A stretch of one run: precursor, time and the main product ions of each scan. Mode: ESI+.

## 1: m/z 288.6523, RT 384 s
dominant [> 50 %]: m/z 233.081
intermediate [10–50 %]: m/z 256.005 237.992 234.086 218.057 184.073 125.000
minor [≤ 10 %]: m/z 272.992 252.959 240.100 240.007 206.925 181.026 180.907 133.100 123.079 119.083 109.099 86.098 81.072 79.053

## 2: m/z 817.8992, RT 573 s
dominant [> 50 %]: m/z 817.896
minor [≤ 10 %]: m/z 816.067 815.561 815.204 737.504 679.469 525.353 496.331 489.321 467.309 460.297 438.286 255.121 209.079 197.078 175.134 157.122 137.056 123.041 117.091 115.076 99.080

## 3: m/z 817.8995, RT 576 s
dominant [> 50 %]: m/z 817.898
minor [≤ 10 %]: m/z 816.064 815.567 679.461 554.368 496.332 489.324 467.310 447.294 438.291 409.270 233.175 197.078 195.100 193.084 175.133 157.121 137.057 123.042 117.091 115.075 99.081

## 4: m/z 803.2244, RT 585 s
dominant [> 50 %]: m/z 803.222
minor [≤ 10 %]: m/z 737.505 679.468 583.392 554.878 554.376 525.351 505.339 496.832 496.332 467.808 467.310 447.293 438.290 409.268 389.254 380.246 233.175 186.125 175.133 117.092 99.080

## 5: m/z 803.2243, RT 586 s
dominant [> 50 %]: m/z 803.222
minor [≤ 10 %]: m/z 795.546 737.508 679.465 621.425 583.396 554.874 554.375 525.853 525.352 505.338 496.328 467.312 447.294 438.290 409.268 389.251 380.247 175.133 123.042 117.091 115.075

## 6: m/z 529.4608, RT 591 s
dominant [> 50 %]: m/z 529.462
intermediate [10–50 %]: m/z 527.447 123.041
minor [≤ 10 %]: m/z 527.391 283.114 271.115 267.120 255.120 253.106 237.111 223.095 221.114 211.094 209.079 197.078 195.098 193.084 181.084 179.105 153.053 137.058 97.063

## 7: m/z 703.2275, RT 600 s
dominant [> 50 %]: m/z 703.227 701.434
intermediate [10–50 %]: m/z 701.569 123.042
minor [≤ 10 %]: m/z 467.312 387.198 385.186 341.159 329.160 255.123 253.108 251.125 237.111 233.173 223.093 211.095 209.079 197.078 195.100 183.064 181.085 137.058

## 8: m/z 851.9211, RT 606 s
dominant [> 50 %]: m/z 851.921
minor [≤ 10 %]: m/z 803.558 803.223 802.890 737.510 598.395 540.358 525.350 511.341 482.315 467.311 453.296 438.291 424.274 251.127 209.080 197.080 181.084 175.134 123.042 117.092 99.080

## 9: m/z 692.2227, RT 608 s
dominant [> 50 %]: m/z 692.220
intermediate [10–50 %]: m/z 329.159 181.084 123.042
minor [≤ 10 %]: m/z 689.564 387.200 385.186 369.195 345.163 293.137 255.122 253.108 251.126 237.111 209.077 197.079 195.099 193.083 175.133 139.074 137.057 117.092

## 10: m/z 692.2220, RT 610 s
dominant [> 50 %]: m/z 692.218
intermediate [10–50 %]: m/z 197.080 123.042
minor [≤ 10 %]: m/z 689.565 496.331 385.186 369.188 329.160 255.123 253.142 239.088 237.112 211.097 209.080 195.099 193.085 183.062 181.084 179.068 137.058 117.090 115.076

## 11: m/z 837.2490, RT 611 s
dominant [> 50 %]: m/z 837.247
minor [≤ 10 %]: m/z 795.545 737.503 605.409 576.391 547.367 525.353 496.335 489.324 467.312 460.300 447.296 409.267 233.177 186.124 181.084 175.135 157.122 137.058 123.042 117.092 99.081

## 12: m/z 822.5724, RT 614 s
dominant [> 50 %]: m/z 822.572
minor [≤ 10 %]: m/z 820.796 820.549 820.301 795.554 737.506 583.392 554.375 525.354 496.833 496.334 467.313 447.297 438.291 409.267 195.100 186.125 175.133 123.042 117.091 115.076 99.081

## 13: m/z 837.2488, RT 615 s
dominant [> 50 %]: m/z 837.246
minor [≤ 10 %]: m/z 833.895 679.458 547.365 518.348 496.331 489.323 467.316 460.307 447.299 438.293 431.284 409.269 403.196 402.260 233.176 197.079 181.085 175.134 123.041 117.091 99.080

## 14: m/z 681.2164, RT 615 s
dominant [> 50 %]: m/z 681.212
intermediate [10–50 %]: m/z 678.130 677.793 123.042
minor [≤ 10 %]: m/z 678.464 329.159 323.150 295.153 267.122 255.121 251.128 237.111 209.078 197.077 195.100 193.083 181.084 179.105 179.069 137.058 117.091 115.075

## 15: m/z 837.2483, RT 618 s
dominant [> 50 %]: m/z 837.246
minor [≤ 10 %]: m/z 834.563 834.231 833.891 833.556 737.509 583.399 554.376 525.350 496.333 467.310 460.306 447.292 438.290 431.280 409.268 255.121 175.132 157.122 137.058 123.042 117.092

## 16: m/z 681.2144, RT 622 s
dominant [> 50 %]: m/z 681.213
minor [≤ 10 %]: m/z 678.450 438.286 431.280 345.157 329.159 325.163 323.147 295.156 271.116 255.121 253.142 237.111 211.092 209.079 197.078 195.100 193.085 181.085 179.107 137.060 123.041

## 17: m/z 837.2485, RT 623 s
dominant [> 50 %]: m/z 837.247
minor [≤ 10 %]: m/z 834.570 834.233 833.891 833.557 737.504 583.393 554.372 547.372 525.356 518.349 496.833 496.330 489.323 467.810 467.306 460.304 438.289 431.281 409.273 197.079 123.043

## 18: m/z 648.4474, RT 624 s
dominant [> 50 %]: m/z 648.445
intermediate [10–50 %]: m/z 329.159
minor [≤ 10 %]: m/z 646.512 645.545 645.445 351.180 343.171 341.160 330.163 313.166 311.146 255.123 237.112 223.093 211.094 209.079 197.080 195.101 193.084 181.084 137.058 123.043

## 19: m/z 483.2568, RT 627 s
dominant [> 50 %]: m/z 237.111 181.084 123.043
intermediate [10–50 %]: m/z 483.263 481.273 481.238 351.181 295.151 277.144 255.122 251.127 235.130 223.094 221.117 209.081 197.080 195.102 193.084 179.069 177.090 165.054 137.058

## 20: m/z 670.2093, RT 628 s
dominant [> 50 %]: m/z 670.207
intermediate [10–50 %]: m/z 668.126 667.793 667.458 209.080 137.058 123.042
minor [≤ 10 %]: m/z 668.459 369.191 367.174 329.161 323.150 313.162 311.149 255.121 239.089 237.110 223.095 197.079 195.099 193.083 181.084

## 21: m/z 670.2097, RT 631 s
dominant [> 50 %]: m/z 670.207 668.126 667.792 667.458
intermediate [10–50 %]: m/z 668.459 137.058 123.041
minor [≤ 10 %]: m/z 613.557 369.190 329.159 311.150 255.121 253.108 237.109 223.096 221.116 211.094 209.080 197.080 195.100 193.085 181.084

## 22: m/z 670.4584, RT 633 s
dominant [> 50 %]: m/z 670.458 668.129 667.792 667.458
intermediate [10–50 %]: m/z 668.794 668.464 123.042
minor [≤ 10 %]: m/z 329.160 313.165 255.122 237.110 211.096 209.079 197.078 195.100 193.085 181.084 137.058

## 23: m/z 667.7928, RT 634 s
dominant [> 50 %]: m/z 667.793
minor [≤ 10 %]: m/z 665.349 563.379 475.305 447.294 438.290 409.264 365.198 341.158 329.160 307.154 255.120 237.111 223.096 211.095 209.081 197.080 195.100 193.083 181.085 137.058 123.043

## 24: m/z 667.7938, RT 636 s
dominant [> 50 %]: m/z 667.794
minor [≤ 10 %]: m/z 665.339 496.335 447.297 438.292 409.269 380.248 329.160 323.148 311.149 295.154 267.122 255.122 237.113 209.079 197.080 195.100 193.086 181.085 179.105 137.058 123.042

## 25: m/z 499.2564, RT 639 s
dominant [> 50 %]: m/z 195.101 181.085 123.043
intermediate [10–50 %]: m/z 499.255 497.276 497.244 369.191 309.171 295.156 267.120 255.124 253.108 251.127 237.112 209.080 197.079 193.084 179.070 177.090 165.053 137.058 121.064

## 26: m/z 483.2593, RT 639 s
dominant [> 50 %]: m/z 237.110 181.084 123.043
intermediate [10–50 %]: m/z 483.262 481.245 353.199 295.155 293.176 277.144 253.106 251.128 235.132 223.094 221.117 209.081 197.081 195.101 193.084 179.070 165.053 137.059 121.063

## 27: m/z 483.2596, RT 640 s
dominant [> 50 %]: m/z 181.085 123.042
intermediate [10–50 %]: m/z 483.261 481.281 481.246 351.183 309.168 295.153 255.121 237.110 235.133 223.096 221.118 209.081 197.081 195.100 193.085 179.107 179.070 177.090 137.058 121.063

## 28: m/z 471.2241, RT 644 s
dominant [> 50 %]: m/z 209.079 197.081 123.042
intermediate [10–50 %]: m/z 469.243 325.165 283.118 281.138 267.119 255.123 251.129 237.145 237.112 211.096 207.101 195.099 193.084 183.064 181.086 179.106 177.088 137.057 121.064

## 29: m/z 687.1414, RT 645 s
dominant [> 50 %]: m/z 687.141
intermediate [10–50 %]: m/z 684.967 684.467
minor [≤ 10 %]: m/z 685.578 685.446 685.221 684.719 387.203 385.189 329.160 313.166 255.122 253.106 251.126 237.111 209.079 197.079 195.100 193.085 181.085 137.059 123.042

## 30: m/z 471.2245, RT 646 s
dominant [> 50 %]: m/z 181.085 123.042
intermediate [10–50 %]: m/z 469.249 325.168 281.138 267.123 255.124 253.107 251.126 237.113 235.133 223.094 209.081 207.102 197.080 195.100 193.085 183.063 165.054 164.080 137.059 121.063

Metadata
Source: Mus musculus
Acquired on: maXis
Preparation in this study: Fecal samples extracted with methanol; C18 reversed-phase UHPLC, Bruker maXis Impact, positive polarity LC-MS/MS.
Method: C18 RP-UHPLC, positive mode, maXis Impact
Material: feces
Extract: methanol
Study: SEED Mouse Fecal
